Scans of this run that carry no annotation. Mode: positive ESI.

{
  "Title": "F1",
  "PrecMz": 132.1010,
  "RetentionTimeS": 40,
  "peaks": {"86.0947": 100,"100.9428": 6,"102.9707": 6}
}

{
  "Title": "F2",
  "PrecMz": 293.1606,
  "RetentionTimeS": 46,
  "peaks": {"107.0499": 4,"110.0705": 5,"127.0984": 4,"215.1153": 6,"257.1403": 9,"275.1507": 100,"276.1532": 13,"293.1579": 10}
}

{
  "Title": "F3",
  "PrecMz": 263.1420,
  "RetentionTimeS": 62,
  "peaks": {"84.0767": 13,"86.0946": 100,"120.0816": 13,"150.0580": 24,"152.0760": 11,"159.0880": 26,"170.0604": 11,"178.0689": 15,"215.1375": 15,"222.1200": 15,"245.0880": 40,"246.0804": 11,"261.1423": 39,"263.1433": 59}
}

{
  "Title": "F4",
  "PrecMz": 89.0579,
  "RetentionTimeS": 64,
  "peaks": {"88.0424": 8,"89.0596": 100}
}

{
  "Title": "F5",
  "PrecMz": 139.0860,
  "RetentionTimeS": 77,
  "peaks": {"81.0623": 11,"83.0663": 9,"98.9462": 4,"110.0698": 13,"124.0621": 14,"134.9975": 9,"139.0841": 100}
}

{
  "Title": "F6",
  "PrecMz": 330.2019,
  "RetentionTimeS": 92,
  "peaks": {"84.0417": 32,"86.0979": 14,"116.0710": 34,"126.1249": 16,"132.0849": 17,"145.0571": 15,"149.0607": 36,"159.0767": 17,"171.1130": 15,"199.1134": 26,"213.0835": 14,"224.1270": 14,"229.1535": 100,"330.2014": 41}
}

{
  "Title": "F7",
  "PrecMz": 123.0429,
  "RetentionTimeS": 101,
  "peaks": {"95.0500": 25,"99.9462": 5,"113.9647": 12,"117.9573": 6,"123.0434": 100}
}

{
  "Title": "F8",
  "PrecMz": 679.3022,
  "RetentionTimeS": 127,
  "peaks": {"85.0271": 25,"101.0563": 17,"118.0618": 13,"143.0688": 100,"144.0725": 19,"155.0434": 12,"161.0755": 19,"167.0706": 17,"261.1319": 16,"263.1409": 13,"301.0438": 13,"377.0725": 12,"597.7690": 14,"601.2252": 16}
}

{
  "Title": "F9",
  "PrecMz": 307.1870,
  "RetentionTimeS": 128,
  "peaks": {"84.0785": 9,"86.0955": 50,"87.0986": 6,"116.0721": 9,"120.0823": 5,"129.1050": 6,"155.0909": 5,"175.1182": 13,"199.1774": 21,"225.0744": 6,"272.1702": 100,"273.1733": 11,"305.1385": 7,"305.1713": 9}
}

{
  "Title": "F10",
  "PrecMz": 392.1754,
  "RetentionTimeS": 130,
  "peaks": {"86.0969": 15,"102.0537": 17,"113.0212": 14,"129.1007": 13,"167.1142": 15,"235.1327": 12,"245.1138": 13,"253.1461": 13,"259.1025": 11,"312.2132": 100,"313.2177": 19,"314.2350": 15,"390.1566": 12,"392.1746": 11}
}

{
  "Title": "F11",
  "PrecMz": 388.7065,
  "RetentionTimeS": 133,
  "peaks": {"86.0933": 100,"103.0549": 22,"120.0813": 100,"146.0590": 24,"150.0445": 25,"185.1047": 22,"198.0833": 23,"202.1295": 25,"223.0558": 32,"272.1734": 25,"315.6777": 25,"344.1853": 31,"373.1873": 24,"379.6931": 23}
}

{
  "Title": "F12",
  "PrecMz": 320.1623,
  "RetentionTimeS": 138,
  "peaks": {"84.0781": 95,"86.0960": 60,"120.0628": 22,"127.0851": 54,"129.1042": 31,"150.0597": 33,"155.0797": 45,"187.1098": 23,"215.1380": 100,"229.1508": 29,"263.1366": 29,"299.1245": 23,"317.1961": 23,"318.1324": 28}
}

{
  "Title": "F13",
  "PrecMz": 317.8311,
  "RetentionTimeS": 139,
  "peaks": {"84.0777": 58,"86.0957": 91,"87.0430": 52,"116.0681": 47,"118.0814": 45,"120.0793": 100,"136.0775": 87,"143.0766": 38,"147.0777": 45,"156.0756": 38,"175.1111": 40,"241.0973": 40,"242.0861": 43,"316.1474": 65}
}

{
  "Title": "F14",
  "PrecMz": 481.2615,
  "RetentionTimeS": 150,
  "peaks": {"86.0949": 3,"110.0711": 1,"116.0689": 4,"120.0773": 2,"136.0762": 1,"187.1095": 2,"215.1362": 2,"229.1534": 1,"459.2794": 2,"476.3086": 3,"477.2374": 1,"478.1868": 1,"479.2562": 5,"481.2615": 100}
}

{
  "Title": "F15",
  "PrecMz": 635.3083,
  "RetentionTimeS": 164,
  "peaks": {"136.0745": 8,"180.1022": 13,"197.1050": 9,"211.1230": 13,"239.1524": 8,"269.1291": 15,"271.1472": 13,"283.1477": 12,"284.1519": 9,"285.1617": 18,"343.1646": 100,"344.1702": 77,"345.1722": 9,"635.3046": 31}
}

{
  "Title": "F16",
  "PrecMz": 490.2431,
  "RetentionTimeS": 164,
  "peaks": {"120.0788": 7,"137.0616": 8,"147.0498": 7,"155.1192": 6,"175.0372": 17,"184.0646": 5,"204.0717": 5,"207.0666": 15,"229.1531": 13,"251.0910": 100,"252.0885": 10,"301.1492": 6,"487.3037": 6,"490.2397": 25}
}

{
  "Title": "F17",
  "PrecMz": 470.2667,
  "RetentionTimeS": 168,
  "peaks": {"83.0589": 5,"86.0961": 6,"110.0692": 39,"156.0712": 11,"180.1011": 10,"184.1005": 5,"211.1216": 9,"285.1614": 12,"344.1688": 9,"345.1801": 13,"467.2299": 5,"468.2450": 9,"468.3091": 100,"470.2624": 36}
}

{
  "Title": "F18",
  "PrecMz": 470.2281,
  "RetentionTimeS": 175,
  "peaks": {"138.0526": 5,"166.0493": 4,"197.1034": 4,"199.1226": 3,"213.1025": 5,"225.0993": 3,"266.1153": 5,"285.1251": 6,"317.1448": 6,"327.1319": 4,"345.1441": 100,"346.1505": 13,"470.2294": 12}
}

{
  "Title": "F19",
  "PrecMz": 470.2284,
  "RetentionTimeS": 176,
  "peaks": {"138.0536": 3,"180.1003": 4,"213.1002": 3,"267.1103": 4,"317.1447": 3,"345.1440": 100,"346.1473": 15,"347.1499": 3,"470.2303": 13}
}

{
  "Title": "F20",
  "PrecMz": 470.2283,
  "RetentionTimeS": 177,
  "peaks": {"120.0842": 7,"162.0894": 7,"213.1011": 10,"213.1383": 8,"214.1120": 13,"241.1284": 7,"270.1158": 8,"287.1384": 31,"288.1355": 11,"317.1499": 12,"330.1333": 7,"345.1450": 100,"346.1448": 8,"347.1605": 11}
}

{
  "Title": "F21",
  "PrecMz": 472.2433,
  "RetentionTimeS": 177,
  "peaks": {"179.1156": 3,"180.1009": 3,"183.0997": 3,"227.1204": 3,"269.1230": 3,"287.1403": 9,"330.1352": 3,"345.1453": 37,"346.1459": 8,"347.1562": 13,"354.2518": 3,"470.2243": 5,"470.2658": 6,"472.2446": 100}
}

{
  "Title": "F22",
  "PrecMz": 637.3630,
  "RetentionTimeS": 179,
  "peaks": {"299.1375": 26,"301.1532": 25,"343.1689": 27,"344.1732": 63,"348.2054": 21,"387.1923": 28,"438.2024": 19,"466.2332": 69,"467.2406": 48,"468.2474": 70,"591.3166": 100,"592.3201": 28,"593.3286": 47,"594.3388": 25}
}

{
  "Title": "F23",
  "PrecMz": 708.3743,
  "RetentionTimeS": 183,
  "peaks": {"129.0994": 25,"159.0917": 27,"180.0998": 33,"293.1255": 33,"326.1629": 50,"386.1861": 42,"457.2607": 34,"458.2084": 100,"459.2123": 77,"460.2187": 33,"583.2825": 31,"706.3588": 52,"706.4119": 26,"708.3748": 84}
}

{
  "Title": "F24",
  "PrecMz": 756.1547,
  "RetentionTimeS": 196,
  "peaks": {"84.0449": 21,"86.0954": 39,"110.0721": 22,"129.1002": 22,"159.0906": 44,"164.0318": 20,"199.1795": 26,"211.1222": 26,"216.0978": 100,"221.1026": 22,"268.1320": 31,"279.1350": 35,"329.1833": 86,"442.2561": 23}
}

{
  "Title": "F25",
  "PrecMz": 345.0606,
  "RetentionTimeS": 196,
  "peaks": {"105.0320": 14,"106.0656": 13,"137.0229": 15,"206.0784": 15,"225.0149": 12,"241.1369": 17,"258.1336": 13,"269.1235": 13,"301.0225": 17,"307.1302": 26,"328.2673": 12,"330.0348": 15,"330.0563": 21,"345.0625": 100}
}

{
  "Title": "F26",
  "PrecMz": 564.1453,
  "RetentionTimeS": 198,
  "peaks": {"429.0773": 2,"430.0874": 5,"431.0970": 5,"432.0980": 2,"443.1016": 6,"444.1031": 6,"445.1098": 27,"446.1170": 26,"447.1208": 5,"503.1371": 2,"505.1323": 30,"506.1338": 11,"562.1526": 7,"564.1452": 100}
}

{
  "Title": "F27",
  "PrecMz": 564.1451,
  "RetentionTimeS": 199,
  "peaks": {"429.0802": 4,"430.0857": 4,"431.0911": 4,"432.1003": 2,"443.1028": 4,"444.1088": 5,"445.1115": 21,"446.1181": 25,"447.1201": 7,"505.1317": 26,"506.1346": 8,"507.1384": 2,"562.1510": 6,"564.1457": 100}
}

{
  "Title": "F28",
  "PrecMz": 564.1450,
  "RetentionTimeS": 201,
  "peaks": {"429.0790": 3,"430.0842": 6,"431.0936": 16,"432.1008": 5,"443.1005": 5,"444.1053": 7,"445.1103": 52,"446.1176": 66,"447.1234": 17,"503.1325": 5,"505.1328": 82,"506.1359": 27,"562.1503": 8,"564.1455": 100}
}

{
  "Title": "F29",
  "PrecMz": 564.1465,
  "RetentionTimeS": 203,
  "peaks": {"415.0603": 8,"416.0675": 10,"429.0808": 8,"430.0813": 13,"431.0958": 15,"443.1039": 9,"444.1017": 20,"445.1102": 74,"446.1156": 69,"447.1190": 25,"505.1318": 78,"506.1342": 37,"562.1490": 9,"564.1456": 100}
}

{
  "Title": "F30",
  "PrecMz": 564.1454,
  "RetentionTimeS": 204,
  "peaks": {"429.0869": 7,"430.0848": 8,"431.1025": 5,"432.1013": 5,"443.1083": 12,"444.1039": 11,"445.1112": 53,"446.1172": 61,"447.1193": 20,"503.1368": 9,"505.1310": 53,"506.1350": 27,"562.1534": 9,"564.1436": 100}
}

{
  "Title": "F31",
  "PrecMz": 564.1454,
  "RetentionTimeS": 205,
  "peaks": {"416.0679": 7,"429.0769": 9,"430.0848": 6,"431.0908": 21,"443.1008": 16,"444.1057": 33,"445.1114": 86,"446.1173": 100,"447.1212": 20,"503.1344": 9,"505.1304": 100,"506.1331": 25,"562.1472": 9,"564.1462": 100}
}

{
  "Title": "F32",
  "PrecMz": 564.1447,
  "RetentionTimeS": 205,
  "peaks": {"429.0819": 11,"430.0818": 18,"431.0941": 15,"443.1031": 8,"444.1083": 14,"445.1120": 54,"446.1167": 79,"446.1629": 7,"447.1249": 24,"503.1414": 6,"505.1332": 64,"506.1395": 27,"562.1375": 10,"564.1451": 100}
}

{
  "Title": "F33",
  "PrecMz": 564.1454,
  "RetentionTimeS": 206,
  "peaks": {"416.0645": 9,"417.0741": 11,"430.0898": 15,"431.0948": 19,"443.0918": 17,"444.1132": 15,"445.1133": 81,"446.1211": 88,"447.1203": 17,"503.1353": 11,"505.1339": 100,"506.1392": 28,"562.1498": 18,"564.1474": 80}
}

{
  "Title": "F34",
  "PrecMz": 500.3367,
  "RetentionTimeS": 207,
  "peaks": {"110.0588": 16,"192.1008": 6,"213.1629": 5,"227.1437": 11,"227.1790": 5,"319.2405": 16,"337.2522": 64,"338.2563": 14,"355.2653": 7,"446.3064": 100,"447.3080": 27,"448.3073": 7,"464.3161": 12,"465.3190": 5}
}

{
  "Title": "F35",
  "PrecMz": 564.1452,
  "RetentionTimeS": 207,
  "peaks": {"222.0498": 6,"430.0960": 18,"431.0981": 18,"432.0993": 7,"442.0943": 7,"443.1093": 14,"444.1087": 16,"445.1087": 68,"446.1169": 100,"447.1257": 24,"505.1342": 56,"506.1313": 7,"562.1224": 8,"564.1462": 70}
}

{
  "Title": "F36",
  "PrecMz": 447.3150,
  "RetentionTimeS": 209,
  "peaks": {"117.0682": 11,"197.1090": 11,"272.1563": 11,"291.0887": 11,"411.2110": 12,"411.2913": 15,"412.2525": 12,"413.0701": 13,"414.0705": 12,"431.0746": 19,"444.3020": 12,"445.0930": 19,"445.3182": 17,"447.3206": 100}
}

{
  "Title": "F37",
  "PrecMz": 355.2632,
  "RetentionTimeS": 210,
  "peaks": {"107.0810": 12,"119.0878": 11,"133.0997": 8,"147.1184": 17,"159.1172": 9,"161.1338": 8,"185.1313": 21,"199.1475": 7,"209.1304": 7,"213.1718": 14,"245.1491": 8,"259.1719": 10,"337.2628": 8,"355.2646": 100}
}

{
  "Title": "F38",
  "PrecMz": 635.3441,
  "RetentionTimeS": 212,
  "peaks": {"299.1377": 13,"301.1518": 8,"332.1765": 4,"333.1819": 8,"346.1897": 14,"348.2112": 4,"349.2107": 4,"406.2134": 7,"464.2199": 17,"465.2209": 9,"466.2293": 4,"589.3035": 100,"590.3064": 28,"591.3083": 9}
}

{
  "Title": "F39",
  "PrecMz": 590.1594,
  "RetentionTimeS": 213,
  "peaks": {"344.1679": 8,"456.1013": 11,"457.1058": 23,"458.1121": 8,"469.1169": 10,"470.1203": 17,"471.1276": 47,"472.1330": 65,"473.1375": 26,"529.1500": 10,"531.1475": 70,"532.1491": 23,"588.1619": 7,"590.1597": 100}
}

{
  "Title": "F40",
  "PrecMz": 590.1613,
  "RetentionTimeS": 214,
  "peaks": {"442.0870": 3,"455.0935": 6,"456.1009": 6,"457.1095": 7,"458.1135": 3,"469.1136": 4,"470.1222": 6,"471.1275": 25,"472.1334": 33,"473.1345": 10,"531.1479": 43,"532.1516": 13,"588.1631": 8,"590.1599": 100}
}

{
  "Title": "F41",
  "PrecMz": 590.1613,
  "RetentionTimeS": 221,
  "peaks": {"455.0921": 5,"456.1008": 13,"457.1092": 12,"458.1137": 5,"469.1263": 4,"470.1236": 6,"471.1270": 45,"472.1336": 55,"473.1391": 15,"529.1462": 5,"531.1473": 69,"532.1528": 28,"588.1675": 10,"590.1611": 100}
}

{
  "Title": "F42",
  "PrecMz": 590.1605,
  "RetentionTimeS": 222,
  "peaks": {"441.0784": 13,"455.0982": 15,"456.1041": 23,"457.1096": 31,"458.1163": 13,"469.1118": 13,"470.1219": 21,"471.1263": 82,"472.1331": 99,"473.1362": 19,"531.1477": 100,"532.1512": 37,"533.1526": 18,"590.1622": 96}
}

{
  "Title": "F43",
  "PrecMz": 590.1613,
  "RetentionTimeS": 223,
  "peaks": {"343.1656": 7,"455.0976": 11,"456.1037": 15,"457.1104": 13,"458.1132": 7,"470.1182": 11,"471.1248": 52,"472.1344": 59,"473.1350": 14,"474.1393": 9,"531.1490": 67,"532.1511": 32,"533.1683": 14,"590.1620": 100}
}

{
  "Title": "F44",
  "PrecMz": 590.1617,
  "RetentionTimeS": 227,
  "peaks": {"343.1600": 21,"443.0902": 14,"455.0907": 14,"456.1041": 26,"457.1094": 20,"471.1270": 66,"472.1368": 73,"473.1475": 28,"474.1386": 17,"531.1485": 100,"532.1488": 33,"533.1541": 18,"588.1712": 11,"590.1576": 96}
}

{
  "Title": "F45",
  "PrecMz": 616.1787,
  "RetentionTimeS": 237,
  "peaks": {"468.0991": 6,"482.1148": 15,"483.1219": 12,"484.1259": 10,"495.1370": 9,"496.1596": 7,"497.1425": 61,"498.1494": 72,"499.1527": 30,"555.1703": 8,"557.1650": 86,"558.1691": 40,"614.1786": 6,"616.1798": 100}
}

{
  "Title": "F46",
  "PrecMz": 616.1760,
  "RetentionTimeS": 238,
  "peaks": {"467.0952": 12,"468.1025": 12,"481.1077": 16,"482.1178": 18,"483.1248": 21,"484.1357": 9,"496.1377": 18,"497.1416": 66,"498.1477": 74,"499.1521": 23,"555.1661": 9,"557.1653": 91,"558.1671": 22,"616.1774": 100}
}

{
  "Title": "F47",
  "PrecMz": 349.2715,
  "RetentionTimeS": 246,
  "peaks": {"81.0692": 68,"121.1001": 74,"137.0725": 94,"180.0797": 84,"211.1452": 68,"238.0716": 58,"239.0719": 100,"252.1433": 100,"254.0615": 100,"297.8935": 68,"301.1007": 61,"313.1074": 100,"330.2139": 97,"341.2259": 71}
}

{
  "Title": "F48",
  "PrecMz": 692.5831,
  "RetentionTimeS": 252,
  "peaks": {"282.2802": 29,"283.2839": 5,"300.2900": 100,"301.2931": 18}
}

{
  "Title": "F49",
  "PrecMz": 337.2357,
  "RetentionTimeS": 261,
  "peaks": {"87.0441": 12,"129.0664": 7,"130.0720": 8,"133.0970": 8,"171.1206": 9,"195.1341": 7,"210.1251": 14,"291.1708": 7,"293.2560": 8,"321.1852": 9,"335.1184": 8,"335.1743": 11,"335.2137": 12,"337.2333": 100}
}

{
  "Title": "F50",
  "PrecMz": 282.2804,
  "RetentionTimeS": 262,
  "peaks": {"83.0469": 3,"83.0825": 2,"97.0978": 7,"147.0910": 2,"165.0824": 2,"171.0527": 3,"238.2486": 9,"238.2981": 2,"239.9893": 2,"240.1126": 3,"252.2729": 11,"264.2357": 3,"264.2855": 3,"282.2799": 100}
}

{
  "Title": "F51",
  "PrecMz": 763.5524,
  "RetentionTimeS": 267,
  "peaks": {"119.0908": 5,"145.1026": 10,"159.1154": 6,"199.1467": 5,"213.1628": 5,"241.1901": 5,"254.2043": 5,"261.1843": 4,"283.2829": 5,"355.2634": 100,"356.2659": 27,"727.5290": 13,"745.5338": 5,"763.5521": 6}
}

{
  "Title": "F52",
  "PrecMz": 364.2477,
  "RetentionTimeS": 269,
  "peaks": {"91.0543": 9,"103.0547": 9,"119.0476": 19,"123.0419": 10,"136.0762": 61,"137.0762": 21,"165.0513": 34,"177.0471": 8,"182.0798": 100,"183.0800": 15,"288.0126": 8,"334.1307": 10,"362.2533": 9,"362.3103": 12}
}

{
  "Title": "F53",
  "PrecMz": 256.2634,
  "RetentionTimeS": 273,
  "peaks": {"79.0536": 8,"81.0698": 7,"83.0848": 10,"84.0801": 12,"103.0742": 8,"104.0966": 7,"153.1290": 10,"181.1570": 7,"234.2056": 8,"234.2224": 9,"235.2275": 12,"239.2346": 8,"246.1589": 10,"256.2641": 100}
}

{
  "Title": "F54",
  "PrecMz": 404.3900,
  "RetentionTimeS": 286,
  "peaks": {"91.0520": 49,"92.0556": 13,"139.0076": 11,"165.0682": 15,"213.0899": 11,"235.2246": 10,"282.2174": 11,"283.2676": 9,"312.3213": 56,"350.1371": 9,"385.2767": 10,"385.3529": 14,"402.0785": 14,"404.3877": 100}
}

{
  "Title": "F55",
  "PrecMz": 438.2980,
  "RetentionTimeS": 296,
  "peaks": {"155.0105": 23,"159.1199": 8,"196.1470": 7,"198.0498": 17,"261.0493": 8,"266.2507": 9,"266.2844": 71,"267.2878": 22,"284.2903": 49,"364.2567": 8,"402.2627": 9,"420.2935": 29,"429.2159": 7,"438.2990": 100}
}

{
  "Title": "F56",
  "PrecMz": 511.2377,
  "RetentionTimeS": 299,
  "peaks": {"84.0798": 15,"181.1514": 18,"244.1263": 15,"364.1617": 19,"377.1441": 12,"377.1758": 22,"378.1849": 37,"379.1891": 26,"392.2048": 24,"393.2158": 12,"451.2023": 12,"452.2271": 43,"508.3721": 20,"511.2340": 100}
}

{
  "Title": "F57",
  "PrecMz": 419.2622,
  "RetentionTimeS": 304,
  "peaks": {"154.0995": 15,"159.1116": 15,"185.1320": 31,"200.1514": 15,"207.1360": 22,"214.1666": 13,"339.1743": 15,"355.2621": 100,"356.2658": 27,"392.2461": 13,"393.2079": 21,"410.2598": 17,"411.2216": 71,"412.2231": 14}
}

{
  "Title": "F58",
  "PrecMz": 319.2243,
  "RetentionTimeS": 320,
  "peaks": {"97.0600": 4,"122.0975": 4,"174.0998": 3,"192.1066": 6,"199.1498": 3,"267.9511": 11,"279.1372": 3,"294.1749": 4,"297.0838": 2,"319.2263": 100}
}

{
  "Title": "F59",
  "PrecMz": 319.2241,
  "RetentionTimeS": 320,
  "peaks": {"93.0701": 7,"109.0786": 9,"121.0655": 8,"124.0752": 8,"151.0800": 6,"153.0356": 8,"174.1244": 6,"174.9005": 8,"203.1743": 7,"238.2501": 8,"252.2723": 7,"274.8937": 4,"287.1429": 7,"319.2254": 100}
}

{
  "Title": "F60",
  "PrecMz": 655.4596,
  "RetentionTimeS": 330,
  "peaks": {"299.1145": 8,"333.1518": 8,"335.1670": 24,"336.1862": 13,"337.1822": 39,"353.1778": 19,"354.1954": 16,"355.1922": 100,"356.1968": 25,"373.2023": 13,"375.2040": 9,"637.4568": 7,"653.4589": 6,"655.4617": 48}
}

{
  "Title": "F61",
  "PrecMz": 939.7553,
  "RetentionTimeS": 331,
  "peaks": {"321.2097": 22,"322.2139": 4,"339.2212": 100,"340.2228": 14,"357.2304": 75,"358.2343": 13,"359.2414": 3,"375.2401": 29,"639.4869": 72,"640.4918": 26}
}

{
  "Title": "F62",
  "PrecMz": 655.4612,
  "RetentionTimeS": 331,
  "peaks": {"174.0201": 7,"299.1185": 14,"333.1730": 7,"335.1666": 6,"336.1906": 7,"337.1797": 15,"338.1810": 8,"339.1790": 8,"353.1917": 14,"354.1892": 9,"355.1949": 100,"356.1996": 11,"653.3853": 8,"655.4665": 31}
}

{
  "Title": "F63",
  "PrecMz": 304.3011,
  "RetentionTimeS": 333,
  "peaks": {"80.0503": 36,"81.0521": 5,"95.0840": 5,"96.0421": 7,"115.0497": 6,"121.0998": 5,"133.0820": 5,"158.0344": 5,"161.0882": 4,"241.1424": 4,"256.9137": 4,"265.1432": 5,"301.1673": 5,"304.3010": 100}
}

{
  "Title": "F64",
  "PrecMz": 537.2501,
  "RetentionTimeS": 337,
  "peaks": {"357.2791": 5,"390.1827": 4,"403.1902": 10,"404.1985": 15,"405.2048": 15,"417.2099": 5,"419.2240": 14,"433.2425": 4,"463.2122": 5,"464.2183": 6,"477.2253": 6,"478.2360": 27,"479.2379": 4,"537.2510": 100}
}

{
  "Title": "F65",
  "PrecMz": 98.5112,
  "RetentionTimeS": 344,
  "peaks": {"77.9986": 11,"86.0076": 17,"87.0032": 100,"88.0035": 8,"88.0202": 9,"96.0066": 37,"97.0065": 22}
}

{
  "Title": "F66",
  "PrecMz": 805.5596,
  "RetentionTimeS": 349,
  "peaks": {"119.0833": 5,"128.0591": 4,"227.1370": 3,"293.2100": 3,"355.2623": 10,"356.2625": 4,"413.2337": 4,"413.2672": 8,"414.2731": 5,"415.2837": 11,"431.2480": 6,"433.2922": 6,"449.2599": 4,"805.5610": 100}
}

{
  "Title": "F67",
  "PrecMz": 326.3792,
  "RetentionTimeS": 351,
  "peaks": {"88.9946": 4,"97.0618": 4,"142.9791": 3,"173.0099": 5,"184.2034": 7,"186.2222": 25,"199.0559": 5,"203.9478": 5,"210.9067": 5,"213.0857": 7,"284.0630": 3,"307.2735": 4,"326.3793": 100}
}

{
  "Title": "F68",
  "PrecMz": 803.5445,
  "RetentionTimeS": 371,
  "peaks": {"123.0792": 5,"131.0923": 5,"141.0674": 6,"146.1062": 8,"194.1211": 6,"218.1660": 8,"329.0651": 5,"411.2444": 5,"412.2520": 6,"415.2805": 7,"458.3735": 7,"604.3558": 5,"705.0172": 6,"803.5457": 100}
}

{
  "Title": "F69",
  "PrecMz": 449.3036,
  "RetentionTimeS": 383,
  "peaks": {"95.0850": 26,"98.9832": 35,"110.0697": 12,"116.9927": 11,"127.0179": 35,"135.1143": 14,"155.0086": 70,"183.0414": 100,"189.1664": 13,"223.1224": 15,"248.1090": 14,"263.2870": 13,"339.2716": 15,"447.2826": 18}
}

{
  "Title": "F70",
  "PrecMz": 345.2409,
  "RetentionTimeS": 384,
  "peaks": {"107.0470": 9,"119.0687": 13,"177.1242": 8,"188.9257": 8,"229.1614": 7,"282.2614": 8,"284.2581": 5,"300.0565": 7,"325.2646": 12,"341.1516": 7,"341.2439": 6,"345.2421": 100}
}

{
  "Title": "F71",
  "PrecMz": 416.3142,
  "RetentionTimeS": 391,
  "peaks": {"83.0828": 4,"86.0945": 5,"118.0863": 3,"137.0445": 6,"149.1351": 4,"173.1344": 3,"191.0156": 5,"211.1219": 6,"233.1155": 4,"247.2406": 4,"371.1929": 4,"375.1210": 4,"397.3061": 4,"416.3128": 100}
}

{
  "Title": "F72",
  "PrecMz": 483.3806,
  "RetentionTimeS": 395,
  "peaks": {"85.1031": 3,"98.9778": 4,"109.1034": 4,"114.0854": 4,"137.0937": 4,"187.0351": 3,"195.0583": 3,"289.1591": 4,"336.0195": 3,"453.3668": 6,"465.2317": 3,"481.3318": 11,"481.4070": 8,"483.3786": 100}
}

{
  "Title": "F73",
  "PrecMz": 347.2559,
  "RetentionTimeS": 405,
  "peaks": {"80.0492": 9,"107.0827": 8,"129.1015": 7,"187.8483": 6,"201.1647": 6,"209.1541": 6,"229.9874": 6,"248.2527": 9,"269.1514": 5,"271.1431": 7,"307.2672": 11,"325.1995": 7,"345.3013": 5,"347.2555": 100}
}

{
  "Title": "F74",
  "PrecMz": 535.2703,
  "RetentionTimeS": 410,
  "peaks": {"390.1842": 5,"404.2006": 8,"405.2017": 5,"417.2031": 6,"418.2148": 9,"419.2209": 10,"432.1906": 6,"433.2368": 7,"434.2426": 5,"447.2277": 12,"461.2306": 9,"463.2851": 6,"476.2548": 14,"535.2707": 100}
}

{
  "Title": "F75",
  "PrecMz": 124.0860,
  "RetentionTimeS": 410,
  "peaks": {"83.0595": 11,"115.9401": 11,"124.0845": 100}
}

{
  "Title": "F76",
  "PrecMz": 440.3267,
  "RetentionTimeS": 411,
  "peaks": {"93.0708": 5,"97.0515": 7,"141.9180": 4,"150.1258": 4,"155.1050": 6,"157.1060": 5,"175.1524": 5,"189.1645": 12,"205.1199": 6,"305.2812": 8,"363.1572": 4,"369.1758": 6,"374.2055": 4,"440.3249": 100}
}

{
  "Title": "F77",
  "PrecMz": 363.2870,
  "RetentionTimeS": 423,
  "peaks": {"125.0505": 2,"130.0799": 2,"134.0819": 2,"151.1465": 2,"165.0714": 2,"180.0910": 2,"203.1788": 2,"211.0986": 2,"222.1291": 2,"289.2512": 2,"303.3092": 2,"310.8978": 2,"346.3170": 3,"363.2861": 100}
}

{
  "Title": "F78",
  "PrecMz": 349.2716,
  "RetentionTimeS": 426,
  "peaks": {"95.0497": 7,"122.0715": 5,"123.0953": 7,"163.1115": 6,"178.0838": 5,"179.1798": 5,"191.1426": 7,"201.0721": 5,"231.0992": 6,"287.2428": 6,"291.3100": 7,"305.2379": 9,"347.2985": 7,"349.2730": 100}
}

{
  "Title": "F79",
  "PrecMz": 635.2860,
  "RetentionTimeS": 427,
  "peaks": {"403.1902": 8,"431.1866": 9,"432.1932": 12,"445.2019": 10,"446.2091": 14,"447.2180": 17,"474.2065": 12,"475.2123": 21,"487.2120": 8,"547.2715": 19,"548.2675": 8,"575.2664": 34,"576.2715": 15,"635.2872": 100}
}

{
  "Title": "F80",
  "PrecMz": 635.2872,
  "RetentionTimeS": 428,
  "peaks": {"404.1913": 9,"419.2254": 13,"431.1845": 18,"432.1917": 9,"445.1994": 10,"446.2052": 12,"447.2155": 15,"474.2102": 12,"475.2129": 12,"547.2701": 14,"548.2737": 9,"575.2664": 39,"576.2679": 18,"635.2850": 100}
}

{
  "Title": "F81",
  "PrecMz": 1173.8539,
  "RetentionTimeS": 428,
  "peaks": {"247.1682": 7,"337.2507": 11,"355.2627": 100,"356.2674": 23,"357.2786": 49,"358.2818": 15,"373.2710": 8,"711.5356": 7,"727.5342": 5,"1119.8224": 7,"1138.8258": 5,"1155.8416": 6,"1156.8433": 5,"1173.8574": 8}
}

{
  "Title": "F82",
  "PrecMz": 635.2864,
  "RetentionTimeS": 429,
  "peaks": {"357.2793": 17,"431.1920": 25,"432.1907": 13,"445.2037": 16,"446.2065": 11,"447.2191": 21,"448.2232": 11,"460.1869": 11,"474.2019": 15,"547.2621": 14,"548.2764": 13,"575.2655": 33,"576.2735": 13,"635.2838": 100}
}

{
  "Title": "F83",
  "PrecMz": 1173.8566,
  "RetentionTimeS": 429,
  "peaks": {"163.1478": 5,"245.1528": 8,"247.1691": 6,"337.2502": 7,"338.2535": 5,"355.2625": 100,"356.2647": 20,"357.2778": 40,"358.2865": 10,"373.2716": 8,"712.5419": 6,"1137.8241": 6,"1155.8500": 8,"1173.8717": 8}
}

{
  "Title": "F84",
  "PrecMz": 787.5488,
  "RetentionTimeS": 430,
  "peaks": {"149.1335": 4,"163.1018": 3,"207.0809": 3,"357.2799": 7,"373.2701": 4,"395.2544": 43,"396.2591": 15,"397.2634": 8,"415.2838": 11,"730.5355": 3,"731.5278": 4,"731.5518": 5,"771.5485": 5,"787.5530": 100}
}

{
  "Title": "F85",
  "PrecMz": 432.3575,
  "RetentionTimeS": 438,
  "peaks": {"150.0656": 6,"151.0741": 80,"152.0787": 10,"175.1110": 3,"177.0911": 6,"191.1071": 25,"192.1094": 5,"205.1218": 13,"385.2721": 5,"386.2803": 9,"387.2870": 4,"414.3495": 21,"415.3511": 7,"432.3585": 100}
}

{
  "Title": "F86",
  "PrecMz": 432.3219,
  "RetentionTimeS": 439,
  "peaks": {"150.0667": 5,"151.0742": 47,"152.0782": 9,"177.0915": 6,"187.1183": 2,"191.1060": 22,"205.1225": 4,"386.2779": 10,"387.2856": 4,"388.2951": 3,"413.3388": 3,"414.3488": 12,"415.3531": 3,"432.3239": 100}
}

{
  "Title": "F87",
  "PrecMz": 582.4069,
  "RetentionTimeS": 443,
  "peaks": {"109.1007": 45,"119.0843": 30,"125.0937": 35,"143.0845": 36,"145.0988": 45,"157.0999": 32,"159.1178": 29,"175.1474": 28,"197.1328": 33,"219.1354": 30,"403.3533": 33,"490.3402": 43,"565.4041": 33,"582.4091": 100}
}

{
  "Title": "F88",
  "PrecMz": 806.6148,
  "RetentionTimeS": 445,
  "peaks": {"126.0535": 9,"138.0540": 23,"144.0641": 8,"168.0647": 8,"186.0757": 21,"204.0860": 100,"205.0895": 7,"222.0951": 20,"285.2563": 6}
}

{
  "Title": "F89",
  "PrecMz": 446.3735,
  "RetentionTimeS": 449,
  "peaks": {"164.0838": 6,"165.0903": 60,"166.0926": 6,"177.0916": 3,"191.1077": 4,"205.1212": 8,"231.1397": 3,"345.2808": 3,"427.3571": 36,"428.3643": 100,"429.3699": 23,"430.3721": 4,"446.3709": 9}
}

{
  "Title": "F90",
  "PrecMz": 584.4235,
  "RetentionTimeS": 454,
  "peaks": {"109.1000": 5,"197.1070": 4,"211.0854": 5,"211.1226": 5,"212.1315": 4,"225.1013": 8,"227.1161": 4,"239.1186": 4,"240.1246": 4,"271.1442": 7,"286.1297": 6,"299.1391": 100,"300.1414": 15,"301.1540": 18}
}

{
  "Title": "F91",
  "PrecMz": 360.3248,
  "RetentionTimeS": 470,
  "peaks": {"79.0514": 10,"91.0568": 9,"98.0609": 8,"122.9734": 9,"135.1181": 9,"147.1162": 12,"152.1057": 7,"161.1332": 8,"165.1239": 10,"205.1718": 9,"223.1692": 9,"293.2588": 8,"303.2309": 9,"360.3275": 100}
}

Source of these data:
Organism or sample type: Homo sapiens
Instrument: maXis
Sample: clinical group: healthy; material: feces; method: reverse phase C18, ESI positive, maXis II; extract: methanol-water (1:1)
Project: twin study
